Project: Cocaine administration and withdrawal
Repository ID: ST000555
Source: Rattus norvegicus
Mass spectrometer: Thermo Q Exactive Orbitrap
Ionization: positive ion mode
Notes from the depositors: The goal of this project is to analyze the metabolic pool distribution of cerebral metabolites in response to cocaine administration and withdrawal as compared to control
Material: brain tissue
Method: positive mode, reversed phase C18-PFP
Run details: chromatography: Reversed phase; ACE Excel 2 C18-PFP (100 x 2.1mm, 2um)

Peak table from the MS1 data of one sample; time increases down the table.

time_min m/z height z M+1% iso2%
3.08 792.7 4.7e4 - - -
3.08 632.1 3.7e4 - - -
3.08 577.4 3.5e4 - - -
3.08 307.3 3.3e4 - - -
3.08 411.5 3.3e4 - - -
3.09 279.3 1.3e5 - - -
3.09 578.6 9.0e4 1 43 -
3.09 275.1 5.9e4 - - -
3.09 777.2 5.6e4 - - -
3.09 749.2 5.0e4 - - -
3.09 867.0 4.5e4 - - -
3.09 907.3 3.6e4 - - -
3.09 352.4 3.3e4 - - -
3.09 620.8 6.1e4 - - -
3.09 931.3 6.0e4 - - -
3.09 830.7 5.7e4 - - -
3.09 619.8 5.3e4 - - -
3.09 860.0 4.2e4 - - -
3.09 740.4 3.7e4 - - -
3.09 848.4 3.7e4 - - -
3.09 836.5 3.4e4 - - -
3.09 806.9 3.3e4 1 82 -
3.09 375.5 3.3e4 - - -
3.10 812.7 1.3e5 - - -
3.10 702.2 1.1e5 - - -
3.10 817.0 1.0e5 - - -
3.10 774.2 8.6e4 - - -
3.10 753.6 8.3e4 - - -
3.10 877.2 6.8e4 - - -
3.10 610.8 6.2e4 - - -
3.10 621.6 5.9e4 - - -
3.10 536.5 5.8e4 - - -
3.10 684.1 5.4e4 - - -
3.10 819.1 5.1e4 - - -
3.10 766.0 4.9e4 - - -
3.10 948.2 4.3e4 - - -
3.10 851.8 4.0e4 - - -
3.10 716.8 3.5e4 - - -
3.10 862.8 3.3e4 - - -
3.11 763.4 9.7e4 1 69 -
